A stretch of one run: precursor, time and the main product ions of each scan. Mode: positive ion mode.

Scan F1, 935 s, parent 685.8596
strong (>30%): 599.2173 640.2678 641.3403 668.4009 669.3622 683.4474
medium (5-30%): 261.0218 455.3076 464.1476 467.3031 511.2099 600.1975 600.3602 629.7407

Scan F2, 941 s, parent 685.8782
strong (>30%): 599.2484 600.2563 640.3030 668.3664 669.3495 683.4268
medium (5-30%): 210.0957 419.2524 515.3547 537.1876 581.2467 641.2645 643.2737 670.3893

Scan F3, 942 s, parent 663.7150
strong (>30%): 549.3024 551.3270 607.3475
medium (5-30%): 336.1624 337.1426 449.2058 495.2644 496.2580 550.3025 552.2809 608.3256
weak (<5%): 354.1590 553.3321 661.4760

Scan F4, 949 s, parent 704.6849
strong (>30%): 364.1774 477.2587 591.2976
medium (5-30%): 232.1081 365.1586 382.1864 592.2651 593.2709
weak (<5%): 250.0798 366.2186 478.3503 495.2572

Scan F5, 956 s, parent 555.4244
strong (>30%): 313.1852 347.0580 351.9466 407.9844 511.2211 512.2048 537.3389 553.3275
medium (5-30%): 222.1065 371.1808 405.1436 535.2939 536.3184 538.2841

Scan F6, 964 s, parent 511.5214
strong (>30%): 283.2556 303.0982 325.2411 327.1408 350.0303 388.0434 397.2642 454.3368 465.1770 467.2211 493.3682 494.2727 495.3008
medium (5-30%): 442.0956

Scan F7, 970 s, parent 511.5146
strong (>30%): 283.1618 327.1115 405.2598 467.2085 468.1933 493.4179 495.3564
medium (5-30%): 256.2695 284.0634 303.1277 343.1196 343.9288 449.3614 465.2097

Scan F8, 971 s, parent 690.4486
strong (>30%): 350.1696 364.1991 577.2594 688.3345
medium (5-30%): 232.0749 351.2052 365.1846 368.2018 463.2321 464.2377 477.2433 578.2786 579.2476 687.3906

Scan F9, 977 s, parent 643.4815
strong (>30%): 473.2457 474.1986 475.1663 476.1119 556.2386 599.1968 641.3361
medium (5-30%): 281.0571 477.3897 481.1783 511.2024 557.2130 581.2112 625.3312

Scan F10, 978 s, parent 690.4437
strong (>30%): 350.1661 364.1977 577.2940 578.2930 688.3133
medium (5-30%): 232.1071 250.0534 351.1726 365.2055 463.2458 464.2632 477.2914
weak (<5%): 218.0530 368.1631

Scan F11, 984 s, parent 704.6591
strong (>30%): 364.1606 591.2943
medium (5-30%): 232.1208 365.1873 477.2735 478.2619 592.2896
weak (<5%): 250.0521 382.1657 593.2844

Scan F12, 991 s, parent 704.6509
strong (>30%): 364.1971 591.2942
medium (5-30%): 232.1012 365.1802 382.1722 477.2878 478.2604 592.2850

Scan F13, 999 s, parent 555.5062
strong (>30%): 351.8561 371.1467 408.0219 449.3231 467.1945 493.2245 509.1092 511.1667 537.3932 539.0956 551.3790 553.4297
medium (5-30%): 313.1609 347.0830

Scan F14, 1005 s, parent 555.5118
strong (>30%): 347.1620 373.7726 408.0076 409.0159 467.1491 511.2708 518.2062 519.3459 537.0848 538.3570 539.3710
medium (5-30%): 413.2085 423.0732 493.1988

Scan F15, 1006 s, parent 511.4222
strong (>30%): 283.1233 303.0742 327.1358 376.0861 467.1807 492.4401 493.3934 494.3267
medium (5-30%): 259.1323 282.7097 335.0466 450.2281 495.1403 507.2480

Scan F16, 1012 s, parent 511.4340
strong (>30%): 283.1559 303.0975 327.1102 375.3358 449.2608 467.1580 493.3319 495.3313
medium (5-30%): 335.0022 376.0381 389.0468 423.0962 451.3377 494.2655

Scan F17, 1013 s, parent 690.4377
strong (>30%): 350.1906 364.2104 463.2698 577.3005 688.3184
medium (5-30%): 232.1409 351.2034 365.1726 368.2206 464.2031 477.2634 578.3029 687.3116
weak (<5%): 352.1624

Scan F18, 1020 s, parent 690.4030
strong (>30%): 350.1571 364.1496 577.2819 688.3039
medium (5-30%): 232.1282 351.1395 365.1773 368.1524 463.2336 477.2883 578.2446
weak (<5%): 218.0869 464.3107 579.3795

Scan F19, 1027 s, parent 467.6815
strong (>30%): 239.0958 259.0386 283.0995 299.2272 338.6783 355.0947 421.2410 422.2036 423.2267 449.3859 451.1853
medium (5-30%): 214.9850 396.1675 429.7724

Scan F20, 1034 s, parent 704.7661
strong (>30%): 364.1551 477.2566 591.2990
medium (5-30%): 232.1079 365.1461 366.1701 382.1929 592.3311
weak (<5%): 250.1402 478.2123 495.2808 555.2511 593.2726

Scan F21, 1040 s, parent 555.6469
strong (>30%): 408.0128 511.2273 512.2126 539.3706
medium (5-30%): 156.9280 222.0514 283.3033 351.9049 449.1589 509.2118 538.3414 538.5260 538.7177 540.3242

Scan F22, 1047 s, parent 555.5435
strong (>30%): 408.0169 467.1466 511.2336 538.4761
medium (5-30%): 222.1112 351.8860 371.1730 385.2673 423.2234 468.2196 512.1650 536.3119 537.1151 553.1749

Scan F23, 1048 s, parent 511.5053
strong (>30%): 283.2410 327.1968 467.1861 493.3185 507.2875
medium (5-30%): 256.1465 284.2325 303.0887 424.0749 449.1702 465.3583 494.4792 495.2829 509.3340

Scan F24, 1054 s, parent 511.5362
strong (>30%): 283.1672 303.1334 327.1613 423.2464 465.3799 467.1895 495.2798 507.2396 509.2065
medium (5-30%): 256.1143 389.9863 466.0613 468.1248 493.2505

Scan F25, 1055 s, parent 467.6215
strong (>30%): 239.0888 259.0400 283.1757 326.2684 337.1072 337.7012 355.0769 405.1856 421.3193 423.1801 449.3679 451.1896 451.4049 463.3147

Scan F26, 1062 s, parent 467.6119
strong (>30%): 239.1899 258.9540 283.0817 337.1546 338.1964 338.7094 339.1487 355.0005 420.9083 423.2677 437.2507 445.2611 449.3624 450.9793

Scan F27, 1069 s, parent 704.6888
strong (>30%): 364.1849 591.2849
medium (5-30%): 232.0880 250.1170 365.1956 382.1907 477.2690 592.3268 593.2899
weak (<5%): 366.1412 478.2520 577.3397

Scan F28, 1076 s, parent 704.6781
strong (>30%): 364.1771 591.2738
medium (5-30%): 232.0932 365.1704 382.1820 477.2954 592.3032
weak (<5%): 233.0760 250.0730 478.1800 593.2439

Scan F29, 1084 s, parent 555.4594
strong (>30%): 221.9683 317.0572 344.1185 371.1407 379.1140 387.0531 405.1659 408.9281 476.3457 511.1916 513.9424 531.7031 537.2484 552.4901

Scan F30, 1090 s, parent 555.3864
strong (>30%): 347.0659 455.1318 501.7993 508.3557 510.1651 511.0815 524.2188 535.3906 535.6183 536.4781 537.2775 538.0304 538.4663 539.2792

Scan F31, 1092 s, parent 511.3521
strong (>30%): 255.1469 345.9297 371.8989 422.2608 424.4779 473.2412 475.2020 480.0219 488.5873 489.2870 492.2567 494.1725 498.4608 500.3133

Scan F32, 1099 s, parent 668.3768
strong (>30%): 210.1683 228.1188 555.2638
medium (5-30%): 196.1328 211.1313 214.0790 412.9700 429.0811 441.2668 455.2701 556.3307 567.3332 568.3300 640.2708

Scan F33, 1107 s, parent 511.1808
strong (>30%): 302.0863 422.1834 449.1381 453.1992 467.2227 468.1344 468.3896 469.0335 491.1096 493.1110 493.6701 494.2688
medium (5-30%): 447.7096 472.0508

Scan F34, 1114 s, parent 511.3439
strong (>30%): 302.1009 407.0514 467.1755 468.2184 486.3045 490.3740 490.9197 491.8487 492.2781 493.1558 494.2841 502.1118 509.2419 509.6958

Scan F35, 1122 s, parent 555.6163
strong (>30%): 361.8335 362.8411 455.2357 467.2159 496.2214 509.6676 511.1426 530.6018 533.7250 534.0740 535.3342 536.2534 537.3094 553.2242

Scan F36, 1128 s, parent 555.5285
strong (>30%): 449.3026 455.2201 493.1438 494.0660 498.2726 509.9230 510.6588 511.0461 511.3059 512.2037 538.0752 543.9232 552.7542 553.8579

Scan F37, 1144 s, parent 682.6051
strong (>30%): 210.1365 228.1506
medium (5-30%): 199.9132 211.1109 229.1253 342.1847 455.2527 456.1936 457.1649 555.1783 569.3063 570.3307 654.3755 665.3065

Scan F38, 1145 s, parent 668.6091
strong (>30%): 196.1208 210.1406 228.1228 555.2475
medium (5-30%): 200.0876 211.0885 214.1736 229.0611 328.1877 441.2982 455.2599 555.4174 556.3430 640.4576

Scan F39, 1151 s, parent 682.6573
strong (>30%): 210.1499 228.1182 569.3071
medium (5-30%): 200.0323 211.0594 359.1840 455.2059 473.2743 541.1476 570.2966 631.8032 654.4072 665.1216 665.3312

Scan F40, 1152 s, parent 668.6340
strong (>30%): 210.1033 228.1443 555.3037
medium (5-30%): 196.1271 214.1441 229.1199 441.2655 455.2849 556.2260 610.7407 649.0222
weak (<5%): 554.6221 641.3104 650.4374

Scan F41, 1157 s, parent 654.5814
strong (>30%): 196.0598 210.1587 214.0678 228.1822 441.2631 541.3120
medium (5-30%): 186.1969 196.1728 215.2481 345.0851 542.3109 553.6782 608.3824 627.2192

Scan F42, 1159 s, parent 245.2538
strong (>30%): 120.0526 215.0721 217.1012
medium (5-30%): 116.0846 122.1160 182.9657 186.1443 187.1280 201.1779 204.9294 216.0476 226.8838 228.8388 229.7718

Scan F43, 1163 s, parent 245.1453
strong (>30%): 120.0633 186.2251 217.0808
medium (5-30%): 123.0758 130.0532 144.0106 172.9131 175.0847 191.1781 197.0880 198.8673 199.9911 215.0480 227.1419

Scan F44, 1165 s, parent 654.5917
strong (>30%): 195.9939 197.1183 214.0724 228.1791 310.0845 328.1781 427.3032 512.2722 541.2408 595.0529
medium (5-30%): 210.1511 315.2091 442.1787 632.4308

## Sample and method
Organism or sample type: Fungi
Acquired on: amaZon X
Study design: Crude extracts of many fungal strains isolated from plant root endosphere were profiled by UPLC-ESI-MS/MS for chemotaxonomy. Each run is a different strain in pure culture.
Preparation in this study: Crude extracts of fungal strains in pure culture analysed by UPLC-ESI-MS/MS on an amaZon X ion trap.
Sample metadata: setting: root endosphere isolate; material: crude extract of pure fungal culture; method: UPLC-ESI-MS/MS, amaZon X
Data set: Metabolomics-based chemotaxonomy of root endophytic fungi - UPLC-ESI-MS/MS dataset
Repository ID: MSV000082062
